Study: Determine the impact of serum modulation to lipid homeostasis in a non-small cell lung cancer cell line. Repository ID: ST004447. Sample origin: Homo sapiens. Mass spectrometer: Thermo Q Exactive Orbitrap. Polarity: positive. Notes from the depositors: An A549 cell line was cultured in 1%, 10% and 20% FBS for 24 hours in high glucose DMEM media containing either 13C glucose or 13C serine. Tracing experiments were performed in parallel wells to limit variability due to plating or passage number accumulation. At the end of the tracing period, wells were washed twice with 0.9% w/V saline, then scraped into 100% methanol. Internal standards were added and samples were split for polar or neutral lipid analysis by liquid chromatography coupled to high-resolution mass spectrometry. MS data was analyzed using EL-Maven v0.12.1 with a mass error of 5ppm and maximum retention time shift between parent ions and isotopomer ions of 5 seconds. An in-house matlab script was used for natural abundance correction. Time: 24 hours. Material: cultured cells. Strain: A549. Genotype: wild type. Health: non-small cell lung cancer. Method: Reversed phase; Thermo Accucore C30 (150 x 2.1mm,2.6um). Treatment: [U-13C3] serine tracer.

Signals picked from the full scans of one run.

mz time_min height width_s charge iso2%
321.167 2.27 2.9e5 21 - -
451.230 2.27 2.3e5 22 - -
364.196 2.27 2.1e5 28 - -
353.099 2.27 2.0e5 23 - -
335.183 2.27 2.0e5 23 - -
414.248 2.27 1.8e5 33 - -
342.103 2.27 1.5e5 37 - -
661.245 2.27 1.3e5 15 - -
249.109 2.27 1.3e5 13 - -
485.272 2.27 1.3e5 27 - -
389.156 2.27 1.0e5 12 - -
463.229 2.27 9.9e4 8 - -
450.233 2.27 9.8e4 6 - -
425.214 2.28 6.9e5 23 1 -
413.157 2.28 5.5e5 30 - -
385.183 2.28 5.1e5 21 - -
365.193 2.28 5.1e5 22 - -
395.204 2.28 4.8e5 22 - -
293.135 2.28 4.4e5 20 - -
423.198 2.28 4.1e5 22 - -
413.214 2.28 3.5e5 27 - -
306.191 2.28 3.5e5 29 - -
357.188 2.28 3.5e5 21 - -
341.195 2.28 2.9e5 32 - -
386.217 2.28 2.7e5 26 - -
467.225 2.28 2.7e5 21 - -
258.169 2.28 2.5e5 24 - -
481.240 2.28 2.4e5 25 - -
423.235 2.28 2.3e5 26 - -
444.258 2.28 2.2e5 31 - -
511.251 2.28 2.2e5 23 - -
379.209 2.28 2.1e5 20 - -
495.256 2.28 2.1e5 22 - -
453.245 2.28 2.0e5 24 - -
460.253 2.28 1.9e5 31 - -
497.272 2.28 1.9e5 25 - -
497.235 2.28 1.9e5 25 - -
209.117 2.28 1.9e5 29 - -
356.206 2.28 1.7e5 28 - -
293.078 2.28 1.7e5 23 - -
377.193 2.28 1.7e5 26 - -
415.230 2.28 1.7e5 26 - -
425.178 2.28 1.6e5 21 - -
471.256 2.28 1.6e5 26 - -
362.181 2.28 1.6e5 27 - -
221.117 2.28 1.6e5 30 - -
307.094 2.28 1.6e5 23 - -
479.225 2.28 1.5e5 23 - -
465.209 2.28 1.5e5 19 - -
287.149 2.28 1.4e5 28 - -
342.160 2.28 1.3e5 11 - -
541.298 2.28 1.3e5 13 - -
355.115 2.29 7.3e5 25 - -
399.198 2.29 7.2e5 22 - -
383.204 2.29 7.1e5 23 - -
355.172 2.29 6.4e5 22 - -
383.167 2.29 6.3e5 22 - -
327.177 2.29 4.6e5 22 - -
313.162 2.29 4.5e5 19 - -
295.094 2.29 4.5e5 22 - -
330.191 2.29 4.4e5 27 - -
325.105 2.29 4.0e5 24 - -
313.104 2.29 4.0e5 23 - -
409.219 2.29 3.7e5 26 - -
506.295 2.29 3.0e5 37 - -
359.146 2.29 2.9e5 26 - -
302.159 2.29 2.7e5 24 - -
416.227 2.29 2.6e5 27 - -
309.109 2.29 2.5e5 26 - -
371.204 2.29 2.3e5 25 - -
322.186 2.29 2.2e5 32 - -
301.164 2.29 1.9e5 31 - -
345.130 2.29 1.9e5 31 - -
397.126 2.29 1.8e5 24 - -
305.135 2.29 1.7e5 19 - -
314.159 2.29 1.7e5 28 - -
293.172 2.29 1.7e5 22 - -
464.248 2.29 1.6e5 32 - -
245.138 2.29 1.6e5 28 - -
406.207 2.29 1.5e5 29 - -
403.172 2.29 1.4e5 26 - -
342.191 2.29 1.4e5 28 - -
415.193 2.29 1.4e5 21 - -
337.205 2.29 1.4e5 22 - -
525.266 2.29 1.4e5 15 - -
275.168 2.29 1.4e5 22 - -
328.175 2.29 1.4e5 20 - -
429.152 2.29 1.3e5 25 - -
441.152 2.29 1.3e5 26 - -
243.159 2.29 1.3e5 24 - -
240.180 2.29 1.2e5 15 - -
467.167 2.29 1.1e5 12 - -
527.282 2.29 1.0e5 8 - -
410.238 2.29 9.5e4 6 - -
304.175 2.30 6.9e5 28 - -
309.167 2.30 4.6e5 20 - -
239.127 2.30 2.9e5 6 - -
283.094 2.30 2.8e5 24 - -
421.219 2.30 2.7e5 20 - -
367.115 2.30 2.2e5 25 - -
299.089 2.30 2.2e5 25 - -
427.193 2.30 2.0e5 23 - -
314.196 2.30 1.9e5 29 - -
387.199 2.30 1.5e5 23 - -
347.225 2.30 1.4e5 30 - -
281.078 2.30 1.4e5 24 - -
407.146 2.30 1.3e5 25 - -
297.073 2.30 1.1e5 13 - -
333.167 2.30 1.0e5 12 - -
448.254 2.31 5.1e5 32 - -
390.212 2.31 4.4e5 28 - -
394.243 2.31 3.4e5 34 - -
446.274 2.31 3.2e5 40 - -
257.138 2.31 2.7e5 26 - -
337.104 2.31 2.4e5 25 - -
417.188 2.31 1.4e5 26 - -
215.128 2.31 1.3e5 25 - -
294.191 2.31 1.3e5 29 - -
522.291 2.31 1.3e5 35 - -
287.185 2.31 1.2e5 26 - -
564.337 2.31 1.1e5 9 - -
553.298 2.31 9.9e4 4 - -
407.204 2.32 3.0e5 23 - -
297.169 2.32 2.7e5 28 - -
241.143 2.32 2.5e5 28 - -
478.264 2.32 2.1e5 32 - -
615.403 2.32 1.9e5 28 - -
269.174 2.32 1.8e5 39 - -
405.188 2.32 1.5e5 19 - -
437.157 2.32 1.4e5 25 - -
534.290 2.32 1.2e5 8 - -
490.301 2.33 2.9e5 41 - -
425.157 2.33 2.8e5 27 - -
513.267 2.33 2.2e5 23 - -
385.220 2.33 2.2e5 32 - -
423.141 2.33 1.5e5 26 - -
337.199 2.33 1.4e5 28 - -
419.203 2.33 1.3e5 17 - -
391.209 2.33 1.2e5 18 - -
327.120 2.34 5.6e5 27 - -
397.220 2.34 3.6e5 23 - -
409.162 2.34 3.0e5 25 - -
381.131 2.34 2.9e5 25 - -
483.256 2.34 2.8e5 25 - -
379.151 2.34 2.5e5 27 - -
411.141 2.34 2.4e5 24 - -
211.133 2.34 1.8e5 29 - -
455.167 2.34 1.8e5 31 - -
527.225 2.34 1.8e5 32 - -
411.235 2.34 1.7e5 29 - -
504.280 2.34 1.7e5 34 - -
329.195 2.34 1.6e5 40 - -
260.185 2.34 1.5e5 30 - -
518.295 2.34 1.5e5 40 - -
539.282 2.34 1.4e5 27 - -
393.224 2.34 1.4e5 22 - -
253.180 2.34 1.2e5 35 - -
481.183 2.34 1.2e5 19 - -
499.287 2.34 1.2e5 20 - -
273.133 2.34 1.1e5 24 - -
405.224 2.34 1.0e5 12 - -
353.136 2.35 5.5e5 24 - -
436.254 2.35 4.3e5 34 - -
434.238 2.35 3.6e5 37 - -
311.125 2.35 3.0e5 25 - -
297.109 2.35 2.5e5 25 - -
239.128 2.35 2.5e5 18 - -
351.120 2.35 2.4e5 25 - -
400.232 2.35 2.2e5 32 - -
223.133 2.35 1.8e5 29 - -
472.290 2.35 1.8e5 42 - -
455.261 2.35 1.6e5 26 - -
355.211 2.35 1.5e5 32 - -
349.198 2.35 1.4e5 26 - -
502.300 2.35 1.4e5 42 - -
249.148 2.35 1.4e5 34 - -
370.222 2.35 1.3e5 31 - -
351.215 2.35 1.2e5 32 - -
321.110 2.35 1.1e5 8 - -
509.214 2.35 1.1e5 23 - -
379.115 2.35 1.1e5 19 - -
283.153 2.36 2.6e5 15 - -
401.157 2.37 5.3e5 30 - -
462.269 2.37 3.5e5 38 - -
395.146 2.37 3.2e5 26 - -
301.104 2.37 1.9e5 24 - -
422.238 2.37 1.9e5 33 - -
385.125 2.37 1.5e5 27 - -
381.225 2.37 1.5e5 31 - -
425.251 2.37 1.4e5 32 - -
487.194 2.37 1.1e5 6 - -
392.227 2.38 7.4e5 31 - -
341.136 2.38 7.2e5 28 1 -
432.259 2.38 7.2e5 34 1 -
476.285 2.38 5.3e5 43 - -
381.167 2.38 4.0e5 29 - -
343.115 2.38 3.5e5 29 - -
439.173 2.38 3.4e5 28 - -
350.217 2.38 3.3e5 35 - -
315.120 2.38 3.2e5 27 - -
411.178 2.38 3.2e5 30 - -
316.211 2.38 3.0e5 34 - -
271.154 2.38 2.9e5 25 - -
367.209 2.38 2.9e5 28 - -
285.169 2.38 2.7e5 32 - -
372.238 2.38 2.5e5 31 - -
474.269 2.38 2.3e5 34 - -
311.184 2.38 2.3e5 36 - -
299.185 2.38 2.1e5 30 - -
253.143 2.38 1.9e5 31 - -
269.138 2.38 1.8e5 16 - -
269.078 2.38 1.7e5 23 - -
465.245 2.38 1.7e5 27 - -
508.311 2.38 1.6e5 38 - -
272.185 2.38 1.5e5 31 - -
259.153 2.38 1.5e5 29 - -
467.261 2.38 1.5e5 23 - -
529.241 2.38 1.5e5 34 - -
548.306 2.38 1.3e5 35 - -
235.133 2.38 1.3e5 34 - -
400.269 2.38 1.3e5 45 - -
288.216 2.38 1.3e5 30 - -
562.322 2.38 1.3e5 32 - -
398.165 2.38 1.3e5 22 - -
416.176 2.38 1.2e5 19 - -
352.232 2.38 1.2e5 17 - -
271.190 2.38 1.2e5 30 - -
465.188 2.38 1.2e5 20 - -
287.089 2.38 1.1e5 37 - -
508.275 2.38 1.1e5 23 - -
548.343 2.38 1.1e5 41 - -
342.160 2.38 1.0e5 5 - -
359.206 2.38 1.0e5 3 - -
481.277 2.38 1.0e5 9 - -
369.131 2.39 5.2e5 26 - -
450.269 2.39 4.1e5 39 - -
364.232 2.39 4.0e5 41 - -
344.206 2.39 3.6e5 29 - -
380.227 2.39 2.5e5 31 - -
323.184 2.39 2.4e5 29 - -
488.285 2.39 2.3e5 34 - -
443.204 2.39 2.0e5 30 - -
515.225 2.39 1.8e5 35 - -
342.227 2.39 1.7e5 33 - -
485.214 2.39 1.7e5 30 - -
313.201 2.39 1.5e5 29 - -
273.168 2.39 1.3e5 32 - -
251.128 2.39 1.3e5 17 - -
535.215 2.39 1.2e5 4 - -
274.201 2.39 1.1e5 30 - -
431.204 2.39 1.1e5 24 - -
371.146 2.40 4.1e5 29 - -
355.151 2.40 3.5e5 29 - -
304.211 2.40 2.9e5 33 - -
325.140 2.40 2.5e5 27 - -
459.198 2.40 1.6e5 32 - -
387.178 2.40 1.3e5 25 - -
420.259 2.41 5.4e5 41 - -
427.172 2.41 3.6e5 31 - -
290.196 2.41 3.4e5 33 - -
453.188 2.41 3.2e5 29 - -
430.243 2.41 3.0e5 33 - -
469.183 2.41 2.8e5 27 - -
255.159 2.41 2.7e5 34 - -
323.125 2.41 2.5e5 25 - -
325.200 2.41 2.4e5 48 - -
267.159 2.41 2.3e5 26 - -
458.274 2.41 1.8e5 42 - -
437.193 2.41 1.8e5 32 - -
329.136 2.41 1.8e5 29 - -
369.226 2.41 1.5e5 45 - -
504.316 2.41 1.5e5 50 - -
281.175 2.41 1.5e5 39 - -
451.172 2.41 1.5e5 30 - -
399.236 2.41 1.5e5 34 - -
393.167 2.41 1.3e5 23 - -
492.316 2.41 1.2e5 38 - -
345.190 2.41 1.1e5 23 - -
307.190 2.41 1.0e5 29 - -
397.162 2.42 7.2e5 29 - -
415.172 2.42 6.4e5 29 - -
402.248 2.42 5.4e5 42 - -
385.162 2.42 4.9e5 31 - -
358.222 2.42 4.9e5 32 - -
413.120 2.42 3.7e5 41 - -
471.199 2.42 3.6e5 31 - -
429.188 2.42 2.4e5 33 - -
365.136 2.42 2.2e5 29 - -
473.214 2.42 2.1e5 31 - -
490.264 2.42 1.8e5 35 - -
511.230 2.42 1.8e5 31 - -
481.219 2.42 1.7e5 29 - -
443.167 2.42 1.7e5 21 - -
478.301 2.42 1.7e5 52 - -
343.210 2.42 1.6e5 46 - -
251.164 2.42 1.5e5 34 - -
520.311 2.42 1.5e5 55 - -
546.327 2.42 1.4e5 44 - -
431.167 2.42 1.4e5 32 - -
331.190 2.42 1.4e5 26 - -
328.211 2.42 1.4e5 30 - -
339.156 2.42 1.2e5 27 - -
283.190 2.42 1.2e5 32 - -
351.156 2.42 1.2e5 24 - -
407.183 2.42 1.1e5 24 - -
435.178 2.42 1.1e5 6 - -
421.162 2.42 1.0e5 18 - -
263.164 2.42 1.0e5 21 - -
399.177 2.42 4.9e5 31 - -
467.204 2.42 1.8e5 32 - -
337.141 2.42 1.8e5 29 - -
555.256 2.42 1.2e5 24 - -
518.332 2.42 1.2e5 52 - -
487.194 2.42 9.3e4 17 - -
441.188 2.43 5.7e5 33 1 -
418.243 2.43 5.7e5 37 - -
367.151 2.43 4.7e5 28 - -
425.193 2.43 2.8e5 28 - -
343.151 2.43 2.1e5 30 - -
483.199 2.43 1.9e5 32 - -
395.183 2.43 1.7e5 27 - -
536.306 2.43 1.1e5 22 - -
479.204 2.43 1.1e5 17 - -
495.235 2.43 1.0e5 22 - -
421.263 2.43 8.9e4 23 - -
457.183 2.44 4.3e5 30 1 -
378.248 2.44 3.3e5 42 - -
369.167 2.44 2.3e5 27 - -
348.238 2.44 2.2e5 43 - -
434.274 2.45 3.7e5 44 - -
373.162 2.45 3.0e5 28 - -
423.177 2.45 2.9e5 30 - -
464.285 2.45 2.1e5 45 - -
283.154 2.45 2.0e5 16 - -
532.311 2.45 1.9e5 49 - -
383.182 2.45 1.9e5 28 - -
550.322 2.45 1.7e5 47 - -
344.243 2.45 1.7e5 42 - -
494.295 2.45 1.4e5 39 - -
357.167 2.45 1.2e5 25 - -
327.216 2.45 1.1e5 33 - -
390.248 2.46 5.9e5 39 1 -
416.264 2.46 3.9e5 37 - -
334.222 2.46 3.4e5 36 - -
455.204 2.46 3.2e5 33 - -
408.259 2.46 1.6e5 40 - -
358.134 2.46 1.5e5 28 - -
237.148 2.46 1.5e5 35 - -
516.316 2.46 1.4e5 48 - -
469.219 2.46 1.4e5 32 - -
265.143 2.46 1.3e5 27 - -
571.251 2.46 1.3e5 29 - -
255.195 2.46 9.0e4 27 - -
452.249 2.47 2.7e5 37 - -
497.214 2.47 2.4e5 36 - -
330.227 2.47 1.9e5 39 - -
457.219 2.47 1.6e5 30 - -
513.246 2.47 1.3e5 24 - -
353.172 2.47 1.2e5 23 - -
477.289 2.47 1.1e5 28 - -
590.353 2.47 1.1e5 37 - -
365.172 2.47 8.8e4 19 - -
360.238 2.48 5.8e5 39 1 -
460.290 2.48 2.9e5 46 - -
299.125 2.48 9.7e4 4 - -
413.193 2.49 2.0e5 30 - -
439.209 2.49 1.9e5 33 - -
392.264 2.49 1.5e5 42 - -
473.178 2.50 2.1e5 32 - -
448.290 2.50 2.0e5 50 - -
499.230 2.50 1.8e5 34 - -
541.241 2.50 9.0e4 10 - -
404.264 2.51 4.4e5 47 - -
363.220 2.51 3.4e5 33 - -
386.253 2.51 2.3e5 40 - -
513.209 2.51 2.2e5 41 - -
474.306 2.51 2.0e5 47 - -
321.168 2.51 1.0e5 11 - -
299.149 2.51 1.0e5 11 - -
376.259 2.52 7.2e5 35 1 -
492.280 2.52 3.7e5 56 - -
534.327 2.52 1.6e5 51 - -
428.264 2.52 1.3e5 36 - -
418.279 2.53 2.4e5 47 - -
483.235 2.53 9.8e4 23 - -
374.253 2.54 2.6e5 43 - -
400.145 2.54 2.1e5 31 - -
318.227 2.54 1.9e5 42 - -
444.295 2.54 1.3e5 49 - -
295.190 2.55 1.6e5 36 - -
269.138 2.58 1.2e5 8 - -
309.206 2.58 1.1e5 45 - -
393.286 2.59 3.7e5 33 1 -
430.280 2.59 1.8e5 50 - -
406.243 2.60 5.5e5 46 - -
362.253 2.60 1.7e5 52 - -
462.306 2.60 1.3e5 54 - -
309.168 2.60 1.2e5 7 - -
432.295 2.60 1.2e5 47 - -
237.185 2.60 1.1e5 32 - -
